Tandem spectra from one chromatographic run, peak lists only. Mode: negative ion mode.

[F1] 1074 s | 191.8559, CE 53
{56.9704, 11}, {61.9885, 100}, {62.0561, 12}, {91.9914, 17}, {142.0590, 15}, {145.8637, 60}, {163.8745, 22}

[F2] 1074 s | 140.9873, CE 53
{59.5737, 95}, {95.2627, 100}

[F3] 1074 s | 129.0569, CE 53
{53.6597, 16}, {60.6443, 19}, {79.2739, 18}, {84.9439, 100}, {91.9917, 27}, {96.6429, 18}

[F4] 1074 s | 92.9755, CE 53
{59.6722, 100}, {65.0145, 97}, {77.3601, 99}, {81.8143, 86}

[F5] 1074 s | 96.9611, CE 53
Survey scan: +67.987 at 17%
{62.8902, 7}, {78.9594, 50}, {79.9578, 41}, {91.9506, 7}, {96.9611, 100}

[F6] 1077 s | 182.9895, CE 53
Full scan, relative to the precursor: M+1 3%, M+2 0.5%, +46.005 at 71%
{68.9958, 100}, {112.9871, 25}

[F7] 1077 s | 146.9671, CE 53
{61.9883, 100}

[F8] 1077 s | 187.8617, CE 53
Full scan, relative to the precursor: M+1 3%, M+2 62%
{61.9884, 100}, {91.9925, 4}, {141.8694, 59}, {159.8800, 43}, {187.8628, 5}

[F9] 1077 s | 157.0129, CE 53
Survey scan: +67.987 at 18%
{50.9239, 24}, {89.0250, 100}, {91.9877, 40}, {91.9930, 81}, {96.9311, 24}, {98.0512, 27}, {109.0416, 27}, {152.1153, 26}, {154.9908, 25}

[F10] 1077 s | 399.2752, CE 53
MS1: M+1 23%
{58.0947, 71}, {66.7584, 84}, {69.6372, 85}, {72.8152, 90}, {77.6368, 86}, {91.9886, 100}

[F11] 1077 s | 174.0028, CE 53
{61.9883, 100}, {91.9905, 13}, {113.9581, 13}, {154.8770, 10}

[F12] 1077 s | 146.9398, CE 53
{61.9884, 100}

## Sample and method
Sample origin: Mus musculus
Mass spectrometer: Thermo Q Exactive Orbitrap
Study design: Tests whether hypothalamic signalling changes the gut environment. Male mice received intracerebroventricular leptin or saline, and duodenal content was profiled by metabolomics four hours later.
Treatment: vehicle (saline)
Time: 4 h after injection
Material: duodenum intestinal content
This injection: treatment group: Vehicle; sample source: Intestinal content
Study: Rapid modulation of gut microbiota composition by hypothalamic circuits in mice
